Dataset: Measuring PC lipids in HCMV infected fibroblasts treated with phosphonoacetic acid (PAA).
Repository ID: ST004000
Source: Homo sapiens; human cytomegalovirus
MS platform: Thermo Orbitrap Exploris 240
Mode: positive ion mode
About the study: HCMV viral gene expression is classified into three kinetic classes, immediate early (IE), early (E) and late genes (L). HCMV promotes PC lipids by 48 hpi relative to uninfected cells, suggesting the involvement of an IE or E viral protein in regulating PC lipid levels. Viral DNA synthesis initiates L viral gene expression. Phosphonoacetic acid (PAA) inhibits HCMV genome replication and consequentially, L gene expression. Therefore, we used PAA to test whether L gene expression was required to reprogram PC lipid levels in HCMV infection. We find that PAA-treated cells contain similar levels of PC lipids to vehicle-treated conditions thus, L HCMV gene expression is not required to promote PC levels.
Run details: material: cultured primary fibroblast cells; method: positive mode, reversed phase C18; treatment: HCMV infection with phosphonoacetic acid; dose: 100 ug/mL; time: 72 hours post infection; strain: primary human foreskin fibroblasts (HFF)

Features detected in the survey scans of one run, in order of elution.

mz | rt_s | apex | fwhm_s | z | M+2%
1042.9735 | 855 | 3.1e5 | 8 | 1 | 43
1127.0672 | 855 | 1.2e5 | 10 | 1 | -
1113.0533 | 855 | 9.7e4 | 5 | 1 | -
530.4202 | 855 | 7.4e4 | 56 | - | -
1085.0219 | 856 | 1.6e5 | 6 | 1 | -
1314.8635 | 856 | 1.2e5 | 4 | 2 | -
685.4353 | 856 | 7.4e4 | 13 | - | -
832.7899 | 857 | 1.2e5 | 7 | 1 | -
1099.0377 | 857 | 9.2e4 | 6 | - | -
878.8675 | 857 | 8.1e4 | 8 | - | -
794.7747 | 858 | 2.2e5 | 6 | 1 | -
782.7747 | 858 | 1.2e5 | 6 | - | -
879.8730 | 858 | 9.3e4 | 4 | - | -
211.1936 | 858 | 7.2e4 | 38 | - | -
394.2229 | 859 | 7.1e4 | 11 | - | -
780.5688 | 859 | 6.3e4 | 6 | - | -
1004.9576 | 860 | 1.4e5 | 6 | - | -
948.9320 | 860 | 1.2e5 | 7 | - | -
545.4391 | 860 | 7.6e4 | 46 | - | -
207.1857 | 860 | 6.9e4 | 14 | - | -
724.5337 | 861 | 1.0e5 | 27 | - | -
394.3465 | 861 | 9.3e4 | 31 | - | -
443.2193 | 861 | 8.7e4 | 4 | - | -
606.4726 | 861 | 7.4e4 | 6 | - | -
471.2247 | 861 | 7.3e4 | 13 | - | -
532.3993 | 862 | 1.9e5 | 14 | - | -
1068.9890 | 862 | 8.3e4 | 12 | - | -
311.2945 | 862 | 6.1e4 | 11 | - | -
1030.9733 | 863 | 1.0e5 | 5 | - | -
550.4100 | 863 | 8.7e4 | 47 | - | -
1352.3720 | 863 | 7.9e4 | 5 | 2 | -
858.8058 | 864 | 2.5e5 | 5 | - | -
699.2557 | 864 | 9.7e4 | 44 | - | -
544.1373 | 864 | 7.9e4 | 15 | - | -
209.0808 | 864 | 6.3e4 | 13 | - | -
900.8522 | 864 | 6.0e4 | 5 | - | -
520.4358 | 865 | 7.9e4 | 13 | - | -
707.4912 | 865 | 6.5e4 | 13 | - | -
438.3784 | 866 | 7.6e4 | 9 | - | -
1365.1440 | 867 | 1.7e5 | 5 | - | -
562.4463 | 867 | 9.9e4 | 32 | - | -
866.8682 | 868 | 6.9e5 | 5 | 1 | 15
1281.0519 | 868 | 3.2e5 | 5 | 1 | 60
992.9572 | 868 | 2.7e5 | 6 | 1 | -
1077.0512 | 868 | 1.6e5 | 6 | 1 | -
1352.1348 | 868 | 1.5e5 | 4 | - | -
885.8251 | 868 | 1.1e5 | 5 | - | -
1351.1290 | 868 | 9.1e4 | 6 | - | -
712.4861 | 868 | 7.8e4 | 10 | - | -
680.7030 | 868 | 7.2e4 | 22 | - | -
824.8216 | 869 | 7.6e5 | 6 | 1 | 20
782.7748 | 869 | 5.1e5 | 6 | 1 | -
787.7302 | 869 | 4.3e5 | 6 | 1 | -
852.8520 | 869 | 4.3e5 | 6 | 1 | 19
838.8371 | 869 | 4.1e5 | 6 | 1 | -
878.8681 | 869 | 2.5e5 | 5 | - | -
1103.0667 | 869 | 2.3e5 | 8 | 1 | -
1035.0052 | 869 | 1.3e5 | 4 | - | -
1178.0061 | 869 | 1.2e5 | 4 | - | -
803.7044 | 869 | 1.1e5 | 4 | - | -
561.4342 | 869 | 7.6e4 | 17 | - | -
850.8372 | 870 | 7.0e5 | 6 | 1 | -
892.8841 | 870 | 5.4e5 | 6 | 1 | 29
1018.9732 | 870 | 4.9e5 | 7 | 1 | 27
813.7459 | 870 | 4.1e5 | 4 | 1 | 17
879.8723 | 870 | 2.3e5 | 5 | 1 | -
1061.0207 | 870 | 1.8e5 | 8 | 1 | -
836.8068 | 870 | 1.0e5 | 8 | - | -
651.8663 | 870 | 8.2e4 | 13 | - | -
864.8526 | 871 | 4.6e5 | 6 | 1 | -
1089.0498 | 871 | 1.8e5 | 7 | 1 | -
1075.0374 | 871 | 1.4e5 | 6 | - | -
800.5939 | 871 | 7.5e4 | 8 | - | -
614.4830 | 871 | 7.4e4 | 34 | - | -
561.1593 | 871 | 6.9e4 | 11 | - | -
304.2286 | 872 | 9.1e4 | 11 | - | -
707.4908 | 872 | 8.7e4 | 5 | - | -
318.2444 | 872 | 8.5e4 | 51 | - | -
582.8618 | 872 | 8.2e4 | 7 | - | -
1044.9888 | 873 | 4.3e5 | 6 | 1 | 34
1130.0860 | 873 | 2.1e5 | 5 | - | -
1129.0827 | 873 | 1.7e5 | 6 | - | -
1115.0661 | 873 | 1.6e5 | 7 | 1 | -
1087.0366 | 873 | 1.5e5 | 5 | 1 | -
1101.0518 | 873 | 1.4e5 | 8 | - | -
510.0519 | 873 | 1.2e5 | 56 | - | -
705.4208 | 873 | 1.1e5 | 14 | - | -
467.4935 | 873 | 8.4e4 | 20 | - | -
453.4778 | 873 | 8.1e4 | 33 | - | -
209.1649 | 873 | 6.1e4 | 7 | - | -
610.6247 | 874 | 7.9e4 | 7 | - | -
834.8062 | 875 | 1.6e5 | 7 | 1 | -
1426.3913 | 876 | 1.4e5 | 5 | - | -
1155.0984 | 876 | 1.1e5 | 7 | - | -
443.2196 | 876 | 9.1e4 | 26 | - | -
438.3785 | 876 | 7.8e4 | 10 | - | -
876.8527 | 876 | 7.8e4 | 5 | - | -
1071.0053 | 877 | 2.0e5 | 8 | 1 | 29
624.8468 | 877 | 1.1e5 | 26 | - | -
238.1025 | 877 | 7.8e4 | 39 | - | -
762.2191 | 879 | 8.3e4 | 23 | - | -
821.1904 | 879 | 7.5e4 | 39 | - | -
695.7217 | 880 | 8.7e4 | 11 | - | -
738.5494 | 880 | 6.8e4 | 23 | - | -
860.8213 | 881 | 1.4e5 | 6 | 1 | -
241.2219 | 881 | 6.1e4 | 11 | - | -
660.6140 | 882 | 1.4e5 | 10 | - | -
1464.4013 | 882 | 9.2e4 | 4 | - | -
685.4353 | 882 | 7.3e4 | 14 | - | -
718.8376 | 882 | 6.4e4 | 12 | - | -
1263.1872 | 883 | 1.4e5 | 4 | 1 | -
1462.9010 | 883 | 1.1e5 | 4 | 2 | -
531.4620 | 883 | 9.8e4 | 42 | - | -
520.4359 | 883 | 6.8e4 | 22 | - | -
226.1995 | 886 | 1.2e5 | 32 | - | -
591.4364 | 886 | 1.0e5 | 23 | - | -
473.4396 | 886 | 6.1e4 | 9 | - | -
298.2112 | 887 | 6.2e4 | 14 | - | -
578.4413 | 888 | 1.1e5 | 42 | - | -
592.4571 | 888 | 8.1e4 | 21 | - | -
1500.4100 | 889 | 1.6e5 | 4 | - | -
559.4935 | 889 | 1.4e5 | 61 | - | -
467.4935 | 889 | 9.6e4 | 53 | - | -
562.2808 | 889 | 8.4e4 | 12 | - | -
251.1641 | 889 | 7.1e4 | 32 | - | -
1500.9102 | 890 | 1.3e5 | 4 | - | -
540.4472 | 890 | 6.5e4 | 19 | - | -
354.8947 | 890 | 6.2e4 | 9 | - | -
1047.0051 | 891 | 1.3e5 | 9 | 1 | -
1131.0983 | 891 | 9.4e4 | 5 | - | -
215.2198 | 891 | 7.8e4 | 14 | - | -
574.4466 | 892 | 7.8e4 | 16 | - | -
908.2589 | 892 | 7.7e4 | 14 | - | -
300.0721 | 892 | 6.9e4 | 18 | - | -
894.8973 | 892 | 6.4e4 | 5 | - | -
207.1856 | 892 | 7.9e4 | 37 | - | -
1129.0856 | 892 | 7.4e4 | 4 | - | -
217.1071 | 892 | 6.9e4 | 37 | - | -
556.2546 | 892 | 6.1e4 | 8 | - | -
369.3516 | 893 | 5.5e5 | 6 | 1 | -
836.8218 | 893 | 4.9e5 | 5 | 1 | 25
1073.0211 | 893 | 2.1e5 | 6 | 1 | -
878.8688 | 893 | 2.1e5 | 6 | 1 | -
920.9151 | 893 | 2.0e5 | 5 | - | -
892.8837 | 893 | 1.4e5 | 4 | - | -
906.9006 | 893 | 1.2e5 | 4 | - | -
1157.1168 | 893 | 9.0e4 | 6 | 1 | -
438.3785 | 893 | 8.1e4 | 10 | - | -
1115.0671 | 893 | 7.4e4 | 6 | - | -
700.2530 | 893 | 6.1e4 | 27 | - | -
1537.9184 | 894 | 1.7e5 | 3 | - | -
564.4254 | 894 | 8.5e4 | 40 | - | -
624.8468 | 894 | 8.3e4 | 8 | - | -
610.6244 | 895 | 9.1e4 | 21 | - | -
221.1172 | 895 | 6.1e4 | 22 | - | -
237.1962 | 895 | 6.1e4 | 14 | - | -
1099.0368 | 896 | 9.4e4 | 5 | 1 | -
544.1376 | 896 | 8.2e4 | 14 | - | -
719.4362 | 896 | 8.0e4 | 12 | - | -
862.8371 | 897 | 1.0e5 | 9 | 1 | -
482.0209 | 897 | 7.1e4 | 8 | - | -
227.2063 | 897 | 7.0e4 | 14 | - | -
306.2904 | 898 | 7.9e4 | 32 | - | -
800.5946 | 898 | 7.0e4 | 11 | - | -
1573.9297 | 901 | 1.0e5 | 4 | 1 | 84
624.8461 | 902 | 6.2e4 | 13 | - | -
311.2945 | 902 | 6.2e4 | 8 | - | -
614.5346 | 902 | 6.0e4 | 7 | - | -
473.4396 | 903 | 7.5e4 | 8 | - | -
780.5679 | 903 | 6.0e4 | 12 | - | -
468.3890 | 904 | 8.6e4 | 17 | - | -
533.4027 | 904 | 7.8e4 | 14 | - | -
691.4047 | 904 | 6.2e4 | 11 | - | -
431.2375 | 906 | 7.8e4 | 30 | - | -
680.7028 | 907 | 7.6e4 | 12 | - | -
536.1654 | 907 | 7.2e4 | 18 | - | -
1358.2589 | 908 | 1.0e5 | 4 | - | -
726.5021 | 908 | 9.4e4 | 4 | - | -
237.1960 | 908 | 7.0e4 | 13 | - | -
540.4468 | 908 | 6.7e4 | 15 | - | -
354.8944 | 908 | 6.4e4 | 16 | - | -
1331.2495 | 909 | 4.2e5 | 6 | 1 | 66
705.4205 | 909 | 9.6e4 | 9 | - | -
707.4908 | 909 | 6.4e4 | 22 | - | -
612.1823 | 910 | 6.1e4 | 13 | - | -
591.4363 | 911 | 1.0e5 | 49 | - | -
211.1935 | 911 | 7.9e4 | 58 | - | -
497.3811 | 911 | 7.3e4 | 11 | - | -
223.1806 | 912 | 6.8e4 | 9 | - | -
624.2359 | 913 | 1.1e5 | 64 | - | -
238.1026 | 913 | 7.6e4 | 65 | - | -
562.2817 | 913 | 6.5e4 | 11 | - | -
208.2060 | 913 | 6.4e4 | 13 | - | -
545.4394 | 914 | 9.6e4 | 13 | - | -
762.2195 | 914 | 6.5e4 | 18 | - | -
804.6039 | 914 | 6.2e4 | 45 | - | -
864.8535 | 915 | 1.8e5 | 4 | - | -
438.3787 | 915 | 8.6e4 | 23 | - | -
719.4361 | 916 | 9.9e4 | 35 | - | -
558.4514 | 916 | 8.6e4 | 30 | - | -
217.1070 | 916 | 7.1e4 | 20 | - | -
220.2060 | 916 | 6.8e4 | 22 | - | -
685.4357 | 917 | 6.9e4 | 6 | - | -
733.4518 | 917 | 6.6e4 | 16 | - | -
544.1374 | 918 | 7.4e4 | 11 | - | -
838.8378 | 918 | 7.2e4 | 8 | - | -
370.3550 | 918 | 6.1e4 | 6 | - | -
907.2601 | 919 | 9.4e4 | 97 | 1 | -
530.4201 | 919 | 7.3e4 | 27 | - | -
251.1641 | 919 | 8.3e4 | 26 | - | -
244.2271 | 920 | 6.7e4 | 11 | - | -
520.4356 | 921 | 1.0e5 | 23 | - | -
862.6468 | 922 | 9.0e4 | 22 | - | -
610.6247 | 922 | 6.5e4 | 13 | - | -
712.4861 | 922 | 6.4e4 | 8 | - | -
306.2903 | 923 | 1.1e5 | 40 | - | -
489.3129 | 923 | 9.3e4 | 31 | - | -
533.4392 | 923 | 9.1e4 | 42 | - | -
624.8469 | 923 | 7.5e4 | 28 | - | -
872.6511 | 923 | 7.3e4 | 34 | - | -
596.6084 | 924 | 8.1e4 | 28 | - | -
614.4832 | 925 | 8.1e4 | 62 | - | -
578.4414 | 925 | 7.2e4 | 33 | - | -
497.3813 | 926 | 7.2e4 | 11 | - | -
482.0207 | 926 | 6.7e4 | 27 | - | -
205.0859 | 927 | 7.9e4 | 12 | - | -
592.4572 | 927 | 7.2e4 | 20 | - | -
249.1849 | 928 | 6.5e4 | 13 | - | -
230.2114 | 929 | 8.1e4 | 81 | - | -
540.4467 | 929 | 7.0e4 | 38 | - | -
800.5950 | 931 | 8.3e4 | 8 | - | -
1399.3119 | 933 | 1.8e5 | 4 | 1 | -
279.0932 | 933 | 1.6e5 | 5 | - | -
626.2820 | 933 | 8.8e4 | 80 | - | -
213.2042 | 933 | 8.8e4 | 67 | - | -
210.1853 | 933 | 7.4e4 | 29 | - | -
779.5568 | 933 | 6.7e4 | 8 | - | -
431.2377 | 934 | 9.8e4 | 6 | - | -
512.4156 | 934 | 7.0e4 | 30 | - | -
611.1845 | 935 | 1.2e5 | 40 | 1 | -
517.4465 | 935 | 1.2e5 | 95 | - | -
248.0254 | 936 | 1.5e5 | 29 | - | -
518.3837 | 936 | 1.3e5 | 54 | - | -
533.4028 | 937 | 6.4e4 | 31 | - | -
451.3753 | 937 | 6.4e4 | 8 | - | -
779.5925 | 938 | 7.3e4 | 12 | - | -
804.6038 | 938 | 7.2e4 | 13 | - | -
707.4907 | 938 | 6.8e4 | 50 | - | -
266.2227 | 938 | 6.1e4 | 8 | - | -
468.3891 | 939 | 7.2e4 | 17 | - | -
685.4353 | 941 | 7.8e4 | 25 | - | -
536.1652 | 942 | 7.7e4 | 11 | - | -
582.8623 | 942 | 7.4e4 | 13 | - | -
906.2590 | 943 | 1.0e5 | 70 | - | -
488.8722 | 943 | 1.0e5 | 31 | - | -
295.1904 | 943 | 6.5e4 | 7 | - | -
815.5852 | 943 | 6.1e4 | 7 | - | -
680.7028 | 944 | 7.7e4 | 15 | - | -
238.1671 | 944 | 7.6e4 | 7 | - | -
422.3267 | 945 | 1.2e5 | 13 | - | -
753.5683 | 945 | 1.1e5 | 24 | - | -
300.0722 | 945 | 8.4e4 | 62 | - | -
545.4392 | 945 | 7.6e4 | 14 | - | -
531.4622 | 945 | 6.4e4 | 5 | - | -
561.1590 | 946 | 7.7e4 | 27 | - | -
512.4152 | 947 | 7.4e4 | 31 | - | -
600.4674 | 947 | 6.5e4 | 11 | - | -
468.3888 | 948 | 8.0e4 | 21 | - | -
298.2112 | 948 | 6.7e4 | 15 | - | -
498.2435 | 948 | 6.1e4 | 13 | - | -
724.5338 | 949 | 8.4e4 | 68 | - | -
547.4185 | 949 | 8.0e4 | 20 | - | -
394.3462 | 949 | 7.1e4 | 10 | - | -
438.3787 | 949 | 7.1e4 | 4 | - | -
369.3515 | 950 | 9.1e4 | 11 | - | -
207.1856 | 950 | 6.9e4 | 21 | - | -
596.6085 | 951 | 8.9e4 | 38 | - | -
453.4778 | 952 | 9.4e4 | 15 | - | -
468.0052 | 952 | 9.2e4 | 59 | - | -
558.4512 | 954 | 9.3e4 | 9 | - | -
531.4620 | 954 | 9.3e4 | 40 | - | -
712.4867 | 954 | 7.2e4 | 11 | - | -
431.2378 | 954 | 6.9e4 | 17 | - | -
210.0712 | 954 | 6.3e4 | 11 | - | -
578.4410 | 957 | 8.2e4 | 14 | - | -
521.4032 | 957 | 6.5e4 | 4 | - | -
533.4393 | 958 | 6.4e4 | 10 | - | -
570.4575 | 961 | 1.0e5 | 66 | - | -
496.4200 | 962 | 9.4e4 | 98 | - | -
586.5038 | 962 | 7.1e4 | 9 | - | -
624.8469 | 962 | 6.5e4 | 14 | - | -
610.6243 | 963 | 9.9e4 | 32 | - | -
561.4337 | 963 | 8.8e4 | 7 | - | -
872.6509 | 964 | 1.1e5 | 11 | - | -
498.2435 | 964 | 6.6e4 | 23 | - | -
369.3516 | 964 | 6.3e4 | 7 | - | -
691.4055 | 965 | 6.3e4 | 8 | - | -
467.3823 | 966 | 6.3e4 | 34 | - | -
312.3261 | 967 | 1.0e5 | 105 | - | -
687.2013 | 967 | 8.0e4 | 99 | - | -
485.4676 | 967 | 6.8e4 | 10 | - | -
533.4027 | 968 | 7.2e4 | 16 | - | -
582.8618 | 968 | 6.6e4 | 6 | - | -
626.2820 | 969 | 8.4e4 | 52 | - | -
249.1848 | 969 | 6.2e4 | 6 | - | -
237.1961 | 970 | 8.3e4 | 13 | - | -
804.6037 | 970 | 6.9e4 | 14 | - | -
702.8633 | 971 | 9.0e4 | 66 | - | -
556.4416 | 971 | 8.0e4 | 66 | - | -
217.1070 | 971 | 7.2e4 | 14 | - | -
447.3467 | 972 | 1.3e5 | 11 | - | -
564.4253 | 972 | 1.3e5 | 9 | - | -
482.0206 | 972 | 7.9e4 | 35 | - | -
592.4571 | 972 | 7.3e4 | 49 | - | -
304.2287 | 972 | 7.0e4 | 13 | - | -
431.2376 | 972 | 7.0e4 | 21 | - | -
471.4518 | 972 | 6.7e4 | 13 | - | -
208.2060 | 972 | 6.2e4 | 12 | - | -
205.0860 | 972 | 6.1e4 | 13 | - | -
712.4868 | 973 | 8.6e4 | 13 | - | -
733.4516 | 974 | 1.0e5 | 8 | - | -
468.3890 | 974 | 7.1e4 | 9 | - | -
488.8724 | 975 | 8.1e4 | 9 | - | -
520.4359 | 976 | 9.5e4 | 72 | - | -
545.4392 | 976 | 8.7e4 | 54 | - | -
467.4933 | 976 | 8.4e4 | 25 | - | -
614.4832 | 976 | 8.4e4 | 23 | - | -
685.4351 | 977 | 9.4e4 | 23 | - | -
431.3921 | 977 | 6.3e4 | 7 | - | -
240.2322 | 978 | 8.4e4 | 60 | - | -
578.4412 | 978 | 7.6e4 | 32 | - | -
574.4463 | 979 | 9.8e4 | 89 | - | -
226.2165 | 980 | 1.9e5 | 40 | - | -
379.9164 | 980 | 9.8e4 | 17 | - | -
556.2547 | 981 | 9.1e4 | 42 | - | -
497.3811 | 981 | 6.3e4 | 4 | - | -
530.4200 | 982 | 9.0e4 | 66 | - | -
780.5664 | 983 | 8.1e4 | 10 | - | -
496.0365 | 983 | 7.0e4 | 18 | - | -
800.5946 | 983 | 6.8e4 | 8 | - | -
561.4343 | 984 | 6.4e4 | 7 | - | -
575.1750 | 985 | 9.6e4 | 40 | - | -
907.2596 | 985 | 8.5e4 | 16 | - | -
258.2701 | 985 | 6.9e4 | 7 | - | -
762.2177 | 985 | 6.5e4 | 15 | - | -
738.5491 | 986 | 9.3e4 | 44 | - | -
544.1377 | 986 | 8.1e4 | 20 | - | -
815.5857 | 986 | 6.9e4 | 6 | - | -
489.3130 | 987 | 1.1e5 | 18 | - | -
213.2042 | 987 | 8.7e4 | 48 | - | -
507.4237 | 987 | 8.3e4 | 24 | - | -
540.4467 | 987 | 7.4e4 | 6 | - | -
712.4860 | 987 | 6.6e4 | 17 | - | -
685.4356 | 987 | 6.4e4 | 4 | - | -
210.0711 | 988 | 6.0e4 | 7 | - | -
443.2195 | 989 | 1.5e5 | 5 | - | -
707.4909 | 989 | 8.5e4 | 25 | - | -
252.2071 | 990 | 6.7e4 | 8 | - | -
533.4026 | 991 | 7.7e4 | 11 | - | -
491.3924 | 991 | 6.6e4 | 8 | - | -
304.2287 | 991 | 6.3e4 | 8 | - | -
467.3826 | 992 | 1.1e5 | 26 | - | -
547.4184 | 992 | 8.1e4 | 18 | - | -
691.4051 | 992 | 7.2e4 | 6 | - | -
862.6470 | 992 | 7.0e4 | 19 | - | -
444.4045 | 993 | 9.9e4 | 71 | - | -
611.1843 | 993 | 7.9e4 | 14 | - | -
699.2558 | 994 | 1.0e5 | 15 | - | -
423.3257 | 995 | 1.3e5 | 48 | - | -
778.5540 | 995 | 1.1e5 | 38 | - | -
564.4257 | 995 | 8.2e4 | 15 | - | -
488.8722 | 995 | 8.1e4 | 18 | - | -
468.3889 | 995 | 6.9e4 | 21 | - | -
533.4393 | 996 | 1.0e5 | 32 | - | -
614.5354 | 996 | 6.1e4 | 14 | - | -
724.5339 | 997 | 8.3e4 | 36 | - | -
596.6083 | 997 | 8.1e4 | 15 | - | -
561.1597 | 997 | 7.0e4 | 28 | - | -
306.2904 | 998 | 1.0e5 | 23 | - | -
251.1642 | 998 | 9.2e4 | 22 | - | -
362.9261 | 998 | 7.1e4 | 20 | - | -
738.5501 | 998 | 7.0e4 | 11 | - | -
467.4930 | 998 | 8.5e4 | 13 | - | -
540.4470 | 998 | 8.0e4 | 9 | - | -
733.4516 | 998 | 6.1e4 | 11 | - | -
614.4839 | 999 | 8.5e4 | 13 | - | -
526.1714 | 999 | 6.2e4 | 8 | - | -
310.2311 | 1000 | 5.1e5 | 643 | - | -
207.1856 | 1000 | 9.7e4 | 20 | - | -
575.1752 | 1000 | 8.2e4 | 22 | - | -
863.6497 | 1000 | 7.0e4 | 10 | - | -
430.3892 | 1001 | 1.4e5 | 14 | - | -
468.0051 | 1001 | 1.1e5 | 32 | - | -
705.4209 | 1001 | 8.3e4 | 34 | 1 | -
515.8911 | 1001 | 7.7e4 | 31 | - | -
473.4397 | 1001 | 7.0e4 | 15 | - | -
562.4017 | 1002 | 1.1e5 | 101 | - | -
561.4343 | 1002 | 6.1e4 | 13 | - | -
536.1649 | 1003 | 6.9e4 | 47 | - | -
209.1649 | 1004 | 7.0e4 | 20 | - | -
